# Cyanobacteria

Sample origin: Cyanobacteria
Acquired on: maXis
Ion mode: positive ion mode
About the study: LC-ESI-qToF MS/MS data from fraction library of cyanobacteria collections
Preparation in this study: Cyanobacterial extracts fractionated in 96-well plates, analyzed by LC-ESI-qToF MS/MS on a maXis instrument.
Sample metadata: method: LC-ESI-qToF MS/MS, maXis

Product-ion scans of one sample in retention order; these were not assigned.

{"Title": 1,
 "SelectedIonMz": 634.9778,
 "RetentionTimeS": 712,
 "mz_values": [226.9513,430.9140,158.9639,362.9300,498.8990,633.4252,227.9518,566.8831,95.1315,631.4405,425.7144,228.0464,496.9280,110.8908],
 "intensity_values": [1.000,0.842,0.467,0.379,0.336,0.283,0.205,0.159,0.139,0.127,0.106,0.097,0.097,0.093]}

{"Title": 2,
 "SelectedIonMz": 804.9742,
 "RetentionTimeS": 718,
 "mz_values": [226.9497,430.9091,362.9233,566.8765,294.9356,158.9602,146.1149,634.8696,498.9053,364.9312,115.8584,159.9735,365.8289,770.8363],
 "intensity_values": [1.000,0.278,0.194,0.153,0.150,0.130,0.118,0.115,0.102,0.089,0.086,0.084,0.084,0.084]}

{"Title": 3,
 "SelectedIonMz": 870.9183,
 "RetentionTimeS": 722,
 "mz_values": [226.9480,430.9117,158.9650,362.9243,498.9009,566.8849,838.8250,800.5734,820.5678,396.2812,204.9844,273.1569,868.5692,389.2295],
 "intensity_values": [1.000,0.529,0.302,0.213,0.143,0.141,0.141,0.123,0.117,0.115,0.109,0.109,0.103,0.099]}

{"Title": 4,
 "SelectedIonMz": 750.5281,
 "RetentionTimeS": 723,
 "mz_values": [709.3754,711.3757,710.3794,712.3771,226.9495,685.4285,619.9062,430.9138,158.9642,653.3398,181.0842,566.8943,654.3219,159.9621],
 "intensity_values": [1.000,0.496,0.426,0.291,0.146,0.131,0.110,0.103,0.097,0.097,0.095,0.091,0.091,0.087]}

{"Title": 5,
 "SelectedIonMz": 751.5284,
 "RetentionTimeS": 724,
 "mz_values": [709.3795,710.3846,711.3799,712.3802,226.9539,494.5696,713.3736,242.9251,693.3589,686.5991,749.5013,144.8544,501.2382,431.9187],
 "intensity_values": [1.000,0.725,0.630,0.337,0.272,0.156,0.131,0.110,0.110,0.081,0.081,0.075,0.068,0.067]}

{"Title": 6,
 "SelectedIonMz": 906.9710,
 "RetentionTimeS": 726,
 "mz_values": [226.9509,430.9161,362.9266,770.8510,702.8586,634.8746,566.8864,158.9614,294.9355,498.9002,661.2986,838.8511,298.2692,703.0030],
 "intensity_values": [1.000,0.551,0.303,0.267,0.250,0.212,0.185,0.166,0.149,0.146,0.139,0.111,0.096,0.086]}

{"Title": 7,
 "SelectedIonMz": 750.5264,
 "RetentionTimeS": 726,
 "mz_values": [709.3795,711.3804,710.3820,712.3819,713.3768,226.9486,746.8447,747.8539,693.3334,653.3318,243.9377,491.2422,147.9924,447.0968],
 "intensity_values": [1.000,0.677,0.561,0.262,0.115,0.090,0.057,0.053,0.048,0.045,0.043,0.041,0.038,0.037]}

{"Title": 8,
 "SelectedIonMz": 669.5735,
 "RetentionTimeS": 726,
 "mz_values": [226.9494,362.9269,158.9617,430.9105,432.9125,312.2949,227.9508,566.8853,591.4885,264.1226,365.3102,400.2655,384.4511,643.4554],
 "intensity_values": [1.000,0.271,0.259,0.207,0.170,0.155,0.126,0.123,0.094,0.088,0.086,0.084,0.081,0.081]}

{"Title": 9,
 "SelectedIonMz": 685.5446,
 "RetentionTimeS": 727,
 "mz_values": [226.9507,362.9278,430.9124,429.0947,566.8912,227.9525,234.1841,311.2922,455.3483,683.6379,294.9361,183.0976,279.1796,589.7573],
 "intensity_values": [1.000,0.945,0.435,0.350,0.335,0.325,0.325,0.270,0.260,0.255,0.245,0.240,0.240,0.240]}

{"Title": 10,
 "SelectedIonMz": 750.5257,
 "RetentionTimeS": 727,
 "mz_values": [709.3790,711.3789,710.3834,712.3856,713.3863,226.9539,695.3489,653.3186,685.4297,631.4218],
 "intensity_values": [1.000,0.577,0.490,0.169,0.068,0.047,0.040,0.040,0.038,0.034]}

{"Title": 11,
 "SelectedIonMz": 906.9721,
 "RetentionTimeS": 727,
 "mz_values": [226.9506,362.9243,770.8493,430.9159,634.8737,702.8672,158.9631,294.9365,607.2551,498.9061,566.8885,903.5679,838.8481,903.6262],
 "intensity_values": [1.000,0.492,0.294,0.227,0.209,0.185,0.181,0.160,0.121,0.118,0.107,0.101,0.096,0.096]}

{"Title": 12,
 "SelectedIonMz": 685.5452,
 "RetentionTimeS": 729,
 "mz_values": [226.9524],
 "intensity_values": [1.000]}

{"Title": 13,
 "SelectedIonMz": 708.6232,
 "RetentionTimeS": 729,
 "mz_values": [495.2684,663.4600,551.3307,664.4637,552.3323,496.2677,439.2045,608.3965,607.3920,440.2118,497.2810,383.1488,705.4686,226.9540],
 "intensity_values": [1.000,0.923,0.739,0.442,0.331,0.295,0.227,0.177,0.137,0.105,0.098,0.097,0.092,0.091]}

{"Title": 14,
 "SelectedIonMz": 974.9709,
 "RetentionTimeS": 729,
 "mz_values": [226.9520,362.9278,838.8475,702.8624,294.9384,770.8533,906.8354,430.9164,634.8741,566.8980,431.9208,227.9562,437.1700,839.8537],
 "intensity_values": [1.000,0.656,0.276,0.240,0.221,0.208,0.186,0.156,0.148,0.131,0.126,0.116,0.110,0.107]}

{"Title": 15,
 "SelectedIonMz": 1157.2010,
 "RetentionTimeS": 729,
 "mz_values": [494.5681,495.5723,226.9494,362.9305,498.8956,514.8739,906.8269,496.5704,1087.2797,476.9235,639.8151,501.2823,541.7499,826.8690],
 "intensity_values": [1.000,0.377,0.247,0.103,0.094,0.064,0.062,0.059,0.057,0.055,0.055,0.050,0.050,0.048]}

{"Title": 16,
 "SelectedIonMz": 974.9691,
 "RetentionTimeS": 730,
 "mz_values": [226.9517,702.8687,362.9257,770.8586,566.8852,494.5719,294.9410,430.9176,838.8453,310.1777,228.9548,686.4382,906.8295,309.1318],
 "intensity_values": [1.000,0.382,0.336,0.276,0.193,0.152,0.146,0.143,0.141,0.129,0.108,0.091,0.091,0.089]}

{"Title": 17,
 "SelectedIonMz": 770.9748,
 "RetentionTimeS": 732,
 "mz_values": [226.9529,430.9133,498.9002,634.8751,108.0793,473.0756,362.9257,702.8517,566.8944,158.9674,634.7540,227.9549,402.2521,401.1831],
 "intensity_values": [1.000,0.507,0.490,0.479,0.438,0.365,0.299,0.189,0.175,0.139,0.104,0.102,0.097,0.095]}

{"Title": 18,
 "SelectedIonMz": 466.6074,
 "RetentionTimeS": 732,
 "mz_values": [226.9511,148.0001,311.8953,265.9637,338.9986,315.2184,315.0382,362.9342,430.9221,464.2044,447.0100,242.2413,240.2723,398.2111],
 "intensity_values": [1.000,0.564,0.564,0.521,0.521,0.468,0.458,0.458,0.458,0.458,0.447,0.436,0.383,0.372]}

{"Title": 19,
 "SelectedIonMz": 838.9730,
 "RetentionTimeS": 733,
 "mz_values": [226.9516,566.8899,702.8700,362.9259,430.9153,498.9027,770.8532,177.1381,634.8765,173.0793,685.4383,703.8691,702.9420,431.9138],
 "intensity_values": [1.000,0.729,0.574,0.491,0.431,0.397,0.271,0.251,0.248,0.194,0.175,0.152,0.142,0.132]}

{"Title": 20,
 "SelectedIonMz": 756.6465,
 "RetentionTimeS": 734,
 "mz_values": [712.3859,711.3804,713.3892,685.4365,686.4403,754.4277,753.4141,687.4476,710.3851,714.3940,263.1191,226.9506,688.4329,216.9242],
 "intensity_values": [1.000,0.780,0.531,0.325,0.224,0.176,0.171,0.145,0.087,0.083,0.061,0.061,0.054,0.053]}

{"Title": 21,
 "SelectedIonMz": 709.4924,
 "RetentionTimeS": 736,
 "mz_values": [495.2643,663.4550,664.4582,496.2659,551.3301,439.2043,552.3293,665.4611,608.3905,607.3911,440.2021,553.3358,158.9629,497.2686],
 "intensity_values": [1.000,0.774,0.525,0.509,0.435,0.283,0.269,0.168,0.153,0.141,0.122,0.118,0.102,0.099]}

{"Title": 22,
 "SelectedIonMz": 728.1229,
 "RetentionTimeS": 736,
 "mz_values": [685.4355,686.4395,687.4448],
 "intensity_values": [1.000,0.454,0.119]}

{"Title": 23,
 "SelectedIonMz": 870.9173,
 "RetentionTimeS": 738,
 "mz_values": [226.9498,566.8900,362.9270,498.8978,430.9183,830.2975,832.2948,830.2612,497.8992,771.7183,830.2837,734.9227,833.2826,562.8625],
 "intensity_values": [1.000,0.329,0.288,0.264,0.219,0.178,0.151,0.133,0.129,0.125,0.112,0.110,0.110,0.106]}

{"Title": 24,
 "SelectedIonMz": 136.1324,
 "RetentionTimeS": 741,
 "mz_values": [121.0883,120.0802,134.0701,120.0609,134.1001,69.0500,93.0316,122.0882,103.0523],
 "intensity_values": [1.000,0.565,0.294,0.245,0.234,0.223,0.223,0.217,0.201]}

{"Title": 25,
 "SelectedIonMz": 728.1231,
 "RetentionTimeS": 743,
 "mz_values": [685.4376,686.4395,687.4410,688.4452,226.9517],
 "intensity_values": [1.000,0.551,0.113,0.063,0.056]}

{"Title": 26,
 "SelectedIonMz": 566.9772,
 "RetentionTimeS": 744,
 "mz_values": [362.9273,226.9499,430.9142,158.9625,294.9395,498.8935,431.9204,520.5890,295.0145,282.3188,564.5748,513.5914,363.9288,506.4186],
 "intensity_values": [1.000,0.900,0.887,0.624,0.235,0.117,0.112,0.110,0.100,0.098,0.092,0.088,0.082,0.080]}

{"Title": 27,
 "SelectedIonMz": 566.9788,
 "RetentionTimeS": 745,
 "mz_values": [362.9244,226.9500,430.9131,158.9624,294.9370,564.6382,564.6022,363.9361,523.5579,466.5273,521.5949,565.2626,227.9512,431.9014],
 "intensity_values": [1.000,0.759,0.505,0.400,0.207,0.115,0.082,0.063,0.060,0.056,0.056,0.053,0.052,0.052]}

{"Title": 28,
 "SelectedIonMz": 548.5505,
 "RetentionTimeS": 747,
 "mz_values": [270.2419,226.9489,546.3682,545.3649,545.5428,464.5225,327.3043,326.3026,299.2812,298.2699,158.9614,174.9405,546.5484,378.1472],
 "intensity_values": [1.000,0.806,0.653,0.647,0.594,0.530,0.500,0.471,0.453,0.447,0.424,0.394,0.353,0.318]}

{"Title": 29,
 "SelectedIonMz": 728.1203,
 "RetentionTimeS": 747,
 "mz_values": [685.4335,686.4323,687.4388,226.9500,158.9582,362.9283,685.5522,705.4273,688.4176,592.8109,506.5761,689.4171,498.8924,449.4300],
 "intensity_values": [1.000,0.538,0.182,0.089,0.059,0.053,0.049,0.038,0.037,0.035,0.034,0.034,0.032,0.031]}

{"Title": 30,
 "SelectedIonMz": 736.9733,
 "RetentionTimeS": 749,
 "mz_values": [226.9487,430.9137,158.9613,566.8900,362.9212,702.8551,735.4730,431.9398,567.9009,699.4982,354.8949,371.1528,573.4966,216.9210],
 "intensity_values": [1.000,0.625,0.408,0.346,0.224,0.153,0.151,0.140,0.135,0.122,0.117,0.115,0.115,0.111]}

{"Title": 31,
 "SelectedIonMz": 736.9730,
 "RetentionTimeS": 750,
 "mz_values": [226.9499,498.9013,362.9288,430.9160,566.8890,294.9442,158.9615,702.8748,393.9773,634.8813,378.3547,432.9307,226.9060,294.1807],
 "intensity_values": [1.000,0.286,0.250,0.249,0.207,0.146,0.137,0.128,0.119,0.110,0.099,0.090,0.088,0.086]}

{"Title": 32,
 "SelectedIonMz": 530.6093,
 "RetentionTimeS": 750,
 "mz_values": [226.9504,430.9135,158.9659,227.9515,523.8615,465.1999,498.9179,497.3028,422.8821,528.3210,90.9756,528.3565,362.9799,186.8755],
 "intensity_values": [1.000,0.208,0.148,0.137,0.132,0.130,0.128,0.114,0.103,0.101,0.099,0.099,0.096,0.094]}
